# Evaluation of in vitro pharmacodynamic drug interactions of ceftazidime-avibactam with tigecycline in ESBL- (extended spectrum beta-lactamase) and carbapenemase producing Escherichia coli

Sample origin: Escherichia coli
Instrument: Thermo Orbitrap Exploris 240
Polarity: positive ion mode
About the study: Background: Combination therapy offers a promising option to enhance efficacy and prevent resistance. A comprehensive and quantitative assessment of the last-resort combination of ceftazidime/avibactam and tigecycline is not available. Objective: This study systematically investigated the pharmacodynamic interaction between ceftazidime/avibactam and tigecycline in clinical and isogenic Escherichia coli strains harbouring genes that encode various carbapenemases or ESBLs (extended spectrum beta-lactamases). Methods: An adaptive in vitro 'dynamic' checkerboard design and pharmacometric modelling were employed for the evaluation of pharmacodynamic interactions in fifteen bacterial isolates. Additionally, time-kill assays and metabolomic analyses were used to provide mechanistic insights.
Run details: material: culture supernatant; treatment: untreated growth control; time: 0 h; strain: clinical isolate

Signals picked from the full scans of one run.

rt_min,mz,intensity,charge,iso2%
12.54,191.066,1.8e6,1,-
12.54,490.250,6.3e5,1,-
12.54,221.077,6.2e5,-,-
12.54,420.222,6.0e5,2,-
12.54,355.124,5.8e5,-,-
12.55,129.102,7.8e5,-,-
12.57,247.178,2.2e6,1,7
12.57,72.079,1.0e6,-,-
12.57,147.113,9.1e5,-,-
12.57,382.172,5.8e5,1,-
12.58,217.082,6.1e6,1,-
12.58,228.171,3.0e6,1,-
12.58,235.092,2.8e6,1,-
12.58,517.772,2.1e6,2,-
12.58,562.277,1.1e6,2,-
12.58,403.230,1.1e6,1,-
12.58,348.140,1.1e6,-,-
12.60,404.202,3.4e6,1,-
12.60,303.202,7.7e5,1,-
12.60,360.140,6.7e5,-,-
12.61,361.208,6.9e6,1,-
12.61,90.055,3.2e6,-,-
12.61,102.055,8.5e5,-,-
12.61,547.260,7.2e5,1,-
12.63,372.224,2.5e6,1,-
12.63,415.211,6.2e5,-,-
12.65,192.086,2.7e6,1,-
12.65,373.171,5.7e5,-,-
12.68,86.096,4.4e6,-,-
12.68,150.058,3.0e6,-,-
12.68,74.060,1.0e6,-,-
12.69,120.065,3.0e6,-,-
12.69,334.179,1.3e6,2,-
12.69,157.108,1.1e6,-,-
12.69,386.240,6.9e5,1,-
12.69,384.176,6.2e5,1,-
12.71,395.203,1.4e6,1,-
12.71,314.171,1.2e6,1,-
12.71,532.267,8.7e5,2,-
12.72,166.086,5.1e6,-,-
